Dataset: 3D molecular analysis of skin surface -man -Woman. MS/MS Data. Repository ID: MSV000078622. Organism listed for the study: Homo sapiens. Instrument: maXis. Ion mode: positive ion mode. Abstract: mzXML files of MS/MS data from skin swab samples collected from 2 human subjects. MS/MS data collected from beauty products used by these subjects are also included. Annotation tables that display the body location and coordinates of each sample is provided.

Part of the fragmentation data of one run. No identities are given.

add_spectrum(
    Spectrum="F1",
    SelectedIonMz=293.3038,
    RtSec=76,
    ions={
    85.080: 191,
    133.004: 115,
    142.120: 145,
    143.125: 187,
    158.111: 168,
    160.131: 1000,
    161.131: 130,
    162.107: 61,
    167.107: 183,
    186.928: 168,
    204.137: 153,
    208.950: 202,
    247.064: 145,
    250.960: 107,
    273.217: 153,
    274.149: 31,
    277.128: 92,
    291.221: 134
}
)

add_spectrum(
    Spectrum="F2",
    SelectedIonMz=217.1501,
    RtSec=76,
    ions={
    105.867: 278,
    110.973: 852,
    116.099: 737,
    133.932: 737,
    136.073: 705,
    146.998: 754,
    165.002: 491,
    170.975: 721,
    174.082: 442,
    181.988: 1000,
    193.998: 574,
    194.944: 852
}
)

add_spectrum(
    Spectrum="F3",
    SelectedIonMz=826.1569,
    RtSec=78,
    ions={
    318.099: 104,
    483.208: 958,
    489.892: 354,
    547.233: 833,
    559.194: 896,
    571.347: 708,
    697.442: 417,
    702.827: 771,
    718.688: 833,
    747.351: 646,
    750.351: 1000,
    822.719: 604
}
)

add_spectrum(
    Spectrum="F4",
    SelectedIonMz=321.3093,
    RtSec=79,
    ions={
    122.904: 525,
    142.937: 695,
    234.484: 1000
}
)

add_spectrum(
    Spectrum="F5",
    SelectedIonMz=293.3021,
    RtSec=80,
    ions={
    114.091: 494,
    160.133: 758,
    169.050: 448,
    171.795: 724,
    180.074: 655,
    183.109: 230,
    203.022: 276,
    204.929: 310,
    210.907: 666,
    211.092: 517,
    211.949: 632,
    222.957: 529,
    228.033: 322,
    234.990: 333,
    247.105: 483,
    247.130: 632,
    251.030: 264,
    254.887: 460,
    263.026: 483,
    273.218: 1000,
    273.865: 483,
    276.890: 310,
    291.233: 793
}
)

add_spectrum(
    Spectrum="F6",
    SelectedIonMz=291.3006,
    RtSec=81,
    ions={
    144.096: 282,
    144.890: 328,
    160.132: 1000,
    180.082: 382,
    180.846: 229,
    222.987: 290,
    233.075: 351,
    244.077: 206,
    261.075: 267,
    273.206: 305,
    289.123: 298
}
)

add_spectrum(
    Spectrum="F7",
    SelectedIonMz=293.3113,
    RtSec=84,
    ions={
    133.034: 221,
    133.089: 131,
    135.005: 131,
    135.130: 162,
    136.080: 194,
    141.104: 180,
    142.120: 243,
    145.014: 135,
    159.074: 239,
    160.133: 1000,
    161.133: 189,
    165.095: 230,
    183.098: 198,
    183.117: 68,
    222.954: 167,
    232.999: 171,
    233.988: 239,
    237.004: 194,
    243.884: 158,
    248.113: 144,
    253.105: 225,
    272.997: 153,
    274.221: 167,
    275.144: 189,
    278.890: 140,
    287.788: 162,
    291.133: 167
}
)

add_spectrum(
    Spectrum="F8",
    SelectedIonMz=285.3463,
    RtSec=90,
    ions={
    103.079: 237,
    111.116: 351,
    117.105: 649,
    124.116: 495,
    126.916: 412,
    138.137: 320,
    145.120: 412,
    149.133: 598,
    158.961: 433,
    165.161: 320,
    181.165: 536,
    185.153: 351,
    193.997: 1000,
    195.061: 165,
    195.108: 454,
    201.008: 289,
    225.116: 608,
    236.049: 505,
    239.079: 381,
    239.144: 340,
    246.986: 268,
    247.189: 577,
    247.236: 268,
    265.024: 474,
    265.102: 454,
    266.253: 278
}
)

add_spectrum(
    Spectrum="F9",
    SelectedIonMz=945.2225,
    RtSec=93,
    ions={
    149.049: 106,
    307.901: 617,
    384.020: 404,
    471.691: 851,
    482.806: 447,
    527.163: 426,
    638.392: 426,
    650.288: 298,
    657.032: 1000,
    672.636: 106,
    688.339: 447,
    737.338: 787,
    747.438: 532,
    748.793: 745,
    757.749: 553,
    764.672: 340,
    769.863: 447,
    778.827: 404,
    804.822: 702,
    809.656: 681,
    832.679: 894,
    841.077: 383,
    917.187: 596,
    922.068: 745,
    941.443: 596,
    945.220: 149
}
)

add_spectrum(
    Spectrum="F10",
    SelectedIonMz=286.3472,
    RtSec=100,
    ions={
    95.999: 613,
    107.010: 548,
    107.095: 565,
    130.998: 726,
    146.121: 726,
    161.060: 1000,
    177.069: 468,
    193.996: 661,
    203.059: 984,
    226.102: 613,
    227.061: 661,
    228.015: 210,
    243.012: 693,
    244.923: 855,
    245.060: 565,
    260.984: 565,
    266.949: 806,
    267.150: 597,
    269.791: 500,
    271.228: 548,
    273.879: 129,
    284.225: 613,
    284.289: 726
}
)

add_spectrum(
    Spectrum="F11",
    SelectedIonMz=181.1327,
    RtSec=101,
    ions={
    95.976: 201,
    97.968: 431,
    133.027: 86,
    139.960: 187,
    141.062: 201,
    141.958: 1000,
    146.998: 201,
    154.032: 302,
    159.965: 344,
    160.966: 153,
    165.095: 340
}
)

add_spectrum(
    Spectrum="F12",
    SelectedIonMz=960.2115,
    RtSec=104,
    ions={
    107.020: 98,
    155.109: 118,
    165.046: 686,
    277.171: 922,
    409.936: 471,
    471.156: 451,
    490.095: 549,
    514.418: 98,
    543.850: 392,
    577.729: 1000,
    714.763: 373,
    733.411: 706,
    777.734: 588,
    794.711: 686,
    799.976: 745,
    803.035: 765,
    826.010: 412,
    841.251: 785,
    858.939: 628,
    866.185: 608,
    876.911: 686,
    943.973: 412,
    958.030: 608
}
)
